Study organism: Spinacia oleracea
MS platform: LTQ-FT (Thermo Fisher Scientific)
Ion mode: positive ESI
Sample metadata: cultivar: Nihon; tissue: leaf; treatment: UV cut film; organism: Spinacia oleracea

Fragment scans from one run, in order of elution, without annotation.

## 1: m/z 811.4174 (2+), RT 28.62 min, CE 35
666.412 (17), 680.036 (70), 681.006 (13), 722.974 (10), 736.535 (100), 737.423 (22), 788.057 (15), 1164.448 (23), 1165.456 (16), 1221.441 (13)

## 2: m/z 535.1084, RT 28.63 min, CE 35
359.087 (100)

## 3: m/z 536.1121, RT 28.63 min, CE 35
359.156 (89), 360.098 (100)

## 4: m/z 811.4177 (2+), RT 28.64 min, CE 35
665.838 (13), 666.513 (15), 679.772 (40), 680.499 (42), 722.613 (20), 736.564 (100), 737.424 (16), 788.072 (17), 1164.476 (19), 1165.461 (16)

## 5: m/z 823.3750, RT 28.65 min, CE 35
336.928 (56), 516.169 (28), 577.474 (36), 628.602 (66), 660.923 (62), 725.662 (67), 773.101 (37), 776.892 (100), 781.482 (61), 805.177 (32)

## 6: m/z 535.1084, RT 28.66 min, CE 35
359.069 (100)

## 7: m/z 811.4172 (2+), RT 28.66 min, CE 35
666.011 (24), 680.039 (74), 680.825 (14), 722.533 (18), 736.562 (100), 737.434 (18), 788.009 (15), 1164.438 (22), 1165.437 (16), 1221.450 (11)

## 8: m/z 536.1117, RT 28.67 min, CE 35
359.076 (100), 360.061 (88)

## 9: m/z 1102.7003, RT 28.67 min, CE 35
485.241 (22), 486.203 (17), 607.292 (14), 647.278 (21), 648.226 (30), 665.229 (88), 666.246 (100), 1044.387 (19), 1083.624 (12), 1084.585 (30)

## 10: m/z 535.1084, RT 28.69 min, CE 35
359.102 (100)

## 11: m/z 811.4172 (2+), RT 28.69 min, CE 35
666.073 (34), 680.086 (95), 680.953 (16), 722.935 (18), 736.242 (63), 736.945 (100), 788.076 (22), 1065.357 (16), 1164.469 (28), 1165.484 (22)

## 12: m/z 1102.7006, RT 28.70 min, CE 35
339.303 (8), 485.369 (20), 486.265 (16), 607.259 (9), 647.221 (18), 648.270 (26), 665.174 (69), 666.278 (100), 1044.430 (23), 1084.598 (38)

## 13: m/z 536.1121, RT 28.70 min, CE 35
359.124 (78), 360.118 (100)

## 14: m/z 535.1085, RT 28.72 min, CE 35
359.106 (100)

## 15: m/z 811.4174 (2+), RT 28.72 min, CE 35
666.045 (20), 680.045 (67), 680.961 (11), 722.650 (17), 736.622 (100), 737.443 (18), 788.141 (16), 1164.498 (17), 1165.495 (15), 1221.418 (10)

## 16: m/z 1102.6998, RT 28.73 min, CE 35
339.183 (10), 485.294 (16), 486.255 (22), 608.383 (10), 647.201 (17), 648.313 (31), 665.179 (87), 666.220 (100), 1044.308 (27), 1084.333 (51)

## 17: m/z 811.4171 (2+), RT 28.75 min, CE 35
666.435 (23), 680.075 (72), 680.901 (17), 722.987 (17), 736.616 (100), 737.443 (21), 788.170 (22), 1164.399 (14), 1165.404 (19), 1222.477 (13)

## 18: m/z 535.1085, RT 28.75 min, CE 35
359.070 (100)

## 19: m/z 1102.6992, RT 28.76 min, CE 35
485.263 (13), 486.208 (18), 607.230 (10), 608.205 (9), 647.310 (18), 648.355 (22), 665.215 (76), 666.253 (100), 1044.283 (21), 1084.515 (44)

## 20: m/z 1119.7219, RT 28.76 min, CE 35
607.129 (100), 768.276 (31), 1101.004 (49)

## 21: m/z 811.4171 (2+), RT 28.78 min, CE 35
666.025 (23), 679.734 (33), 680.483 (38), 722.620 (17), 736.534 (100), 737.413 (14), 788.469 (11), 1164.477 (22), 1165.458 (14), 1221.531 (9)

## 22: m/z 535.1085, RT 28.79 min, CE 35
359.083 (100)

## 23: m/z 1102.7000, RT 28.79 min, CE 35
339.069 (10), 485.448 (17), 486.320 (15), 608.184 (12), 647.216 (21), 648.247 (29), 665.224 (83), 666.265 (100), 1044.419 (17), 1084.608 (31)

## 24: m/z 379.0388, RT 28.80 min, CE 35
309.936 (74), 310.904 (100)

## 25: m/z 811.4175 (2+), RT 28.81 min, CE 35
666.372 (12), 679.789 (31), 680.454 (43), 722.665 (19), 736.566 (100), 737.442 (16), 788.046 (16), 1164.454 (16), 1165.456 (14), 1221.470 (9)

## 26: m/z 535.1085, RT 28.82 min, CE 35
359.097 (100)

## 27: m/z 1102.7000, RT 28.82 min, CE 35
485.269 (16), 486.210 (22), 607.253 (11), 608.308 (14), 647.250 (28), 648.292 (26), 665.187 (90), 666.254 (100), 1044.479 (15), 1084.552 (38)

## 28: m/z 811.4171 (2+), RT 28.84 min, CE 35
666.073 (30), 679.692 (46), 680.456 (77), 723.001 (19), 736.308 (82), 737.016 (100), 788.122 (26), 1164.454 (25), 1165.495 (25), 1221.518 (16)

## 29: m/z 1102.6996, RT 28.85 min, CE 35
485.248 (14), 486.165 (13), 647.214 (25), 648.293 (22), 665.222 (83), 666.304 (100), 893.239 (9), 1043.956 (12), 1044.563 (15), 1084.455 (32)

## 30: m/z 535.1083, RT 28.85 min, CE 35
359.085 (100)

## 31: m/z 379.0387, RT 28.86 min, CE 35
309.975 (47), 310.919 (100)

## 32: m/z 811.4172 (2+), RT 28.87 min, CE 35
666.087 (23), 679.714 (35), 680.449 (41), 722.598 (17), 736.524 (100), 737.420 (14), 788.107 (19), 1164.422 (21), 1165.485 (14), 1221.477 (11)

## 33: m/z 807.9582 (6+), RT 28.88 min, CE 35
741.884 (21), 759.835 (56), 840.593 (20), 847.039 (19), 900.114 (14), 903.656 (21), 918.890 (29), 919.552 (13), 1012.789 (100), 1120.564 (17)

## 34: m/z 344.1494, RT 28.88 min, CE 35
145.100 (9), 177.061 (100)

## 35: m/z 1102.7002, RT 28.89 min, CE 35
339.121 (10), 485.387 (26), 486.248 (16), 647.203 (30), 648.319 (27), 665.251 (81), 666.263 (100), 892.453 (10), 1044.463 (21), 1084.632 (39)

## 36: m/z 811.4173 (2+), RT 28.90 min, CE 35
666.012 (24), 680.023 (73), 680.896 (16), 722.669 (15), 736.612 (100), 737.452 (18), 1065.313 (9), 1164.473 (18), 1165.538 (15), 1221.412 (10)

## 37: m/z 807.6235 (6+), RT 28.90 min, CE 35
685.443 (12), 741.864 (28), 759.907 (63), 840.703 (30), 846.948 (23), 903.307 (16), 918.962 (30), 1012.799 (100), 1013.583 (11), 1120.869 (11)

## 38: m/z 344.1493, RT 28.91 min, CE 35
145.106 (9), 177.073 (100)

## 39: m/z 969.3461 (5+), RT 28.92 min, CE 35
685.273 (8), 732.931 (8), 741.732 (15), 742.465 (4), 840.643 (6), 1012.714 (5), 1120.423 (100), 1158.115 (11), 1195.830 (5)

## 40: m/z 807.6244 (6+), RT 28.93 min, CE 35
741.889 (35), 759.711 (79), 760.365 (15), 840.665 (39), 847.053 (27), 900.009 (15), 903.574 (33), 918.857 (35), 1012.839 (100), 1120.483 (16)

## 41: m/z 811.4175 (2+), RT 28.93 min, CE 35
666.066 (24), 680.031 (67), 681.003 (14), 723.011 (13), 736.563 (100), 737.424 (19), 788.070 (15), 1164.453 (18), 1165.447 (16), 1221.480 (11)

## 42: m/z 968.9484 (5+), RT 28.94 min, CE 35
685.315 (8), 733.070 (7), 741.916 (21), 840.459 (6), 1012.883 (4), 1120.475 (100), 1122.466 (5), 1158.042 (9), 1195.694 (5)

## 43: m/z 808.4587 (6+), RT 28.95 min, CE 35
742.013 (34), 760.016 (97), 840.842 (37), 846.765 (18), 847.495 (22), 904.015 (20), 919.176 (56), 1012.438 (22), 1013.053 (100), 1120.936 (18)

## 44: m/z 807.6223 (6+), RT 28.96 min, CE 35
685.403 (20), 759.927 (100), 840.699 (45), 846.733 (18), 847.445 (19), 903.342 (24), 918.945 (37), 1012.586 (59), 1013.191 (61), 1120.612 (28)

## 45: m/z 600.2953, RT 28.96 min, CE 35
350.178 (4), 368.161 (4), 453.153 (100)

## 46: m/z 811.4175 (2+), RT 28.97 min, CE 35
665.745 (23), 666.455 (36), 679.729 (61), 680.449 (91), 736.203 (96), 736.832 (100), 737.506 (32), 788.196 (46), 1164.447 (41), 1165.429 (31)

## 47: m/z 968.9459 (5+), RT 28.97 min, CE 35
676.281 (5), 685.374 (12), 732.925 (7), 741.759 (10), 742.370 (9), 840.527 (5), 1012.523 (6), 1120.030 (7), 1120.632 (100), 1158.073 (7)

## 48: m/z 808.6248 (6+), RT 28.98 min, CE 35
742.021 (41), 760.121 (100), 840.936 (49), 847.112 (30), 900.162 (21), 903.639 (35), 919.510 (52), 1012.676 (60), 1013.363 (77), 1121.055 (20)

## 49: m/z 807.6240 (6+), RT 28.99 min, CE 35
741.893 (28), 759.890 (80), 840.753 (25), 847.023 (29), 899.914 (16), 903.292 (16), 904.024 (16), 918.914 (36), 1012.916 (100), 1120.631 (28)

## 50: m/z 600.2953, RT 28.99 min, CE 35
350.201 (3), 368.156 (4), 453.210 (100)

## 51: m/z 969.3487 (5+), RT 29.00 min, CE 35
676.258 (4), 685.274 (8), 732.874 (7), 741.878 (18), 840.506 (8), 1012.651 (7), 1120.454 (100), 1158.045 (11), 1482.579 (3)

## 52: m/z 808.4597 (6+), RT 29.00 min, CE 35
685.474 (23), 741.749 (26), 760.079 (100), 840.732 (41), 847.028 (34), 903.620 (30), 919.402 (45), 1012.686 (79), 1013.421 (71), 1120.614 (24)

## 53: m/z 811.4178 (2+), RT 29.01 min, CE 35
666.055 (25), 680.044 (68), 722.604 (17), 736.537 (100), 737.371 (19), 788.057 (19), 1065.377 (12), 1164.503 (21), 1165.469 (16), 1221.408 (12)

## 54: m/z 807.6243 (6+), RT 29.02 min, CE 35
741.774 (19), 759.939 (76), 767.415 (13), 840.729 (31), 847.013 (25), 900.170 (16), 903.341 (17), 919.075 (47), 1012.962 (100), 1120.994 (12)

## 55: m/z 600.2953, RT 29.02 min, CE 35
350.263 (4), 368.187 (4), 453.164 (100)

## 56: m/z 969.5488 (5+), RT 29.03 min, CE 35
685.374 (6), 733.005 (5), 741.976 (18), 840.692 (6), 1012.615 (4), 1120.604 (100), 1122.038 (5), 1158.082 (6), 1158.731 (3), 1195.676 (4)

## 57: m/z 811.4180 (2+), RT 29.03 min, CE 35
665.810 (14), 666.464 (13), 680.019 (63), 680.852 (12), 722.337 (11), 723.069 (13), 736.590 (100), 737.475 (15), 1164.411 (20), 1165.392 (16)

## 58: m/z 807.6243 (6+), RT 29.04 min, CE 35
324.324 (22), 397.420 (39), 519.450 (46), 606.856 (23), 628.668 (41), 759.776 (100), 774.245 (30), 846.979 (26), 1012.523 (44), 1120.174 (36)

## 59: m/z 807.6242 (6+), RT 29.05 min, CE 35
685.429 (22), 741.894 (35), 759.926 (100), 840.774 (40), 846.936 (30), 903.204 (24), 904.016 (19), 919.261 (65), 1012.847 (100), 1013.565 (25)

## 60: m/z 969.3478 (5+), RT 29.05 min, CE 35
685.199 (7), 732.995 (4), 741.696 (13), 742.322 (5), 840.545 (7), 1012.784 (5), 1120.426 (100), 1121.527 (7), 1158.113 (9), 1195.718 (4)
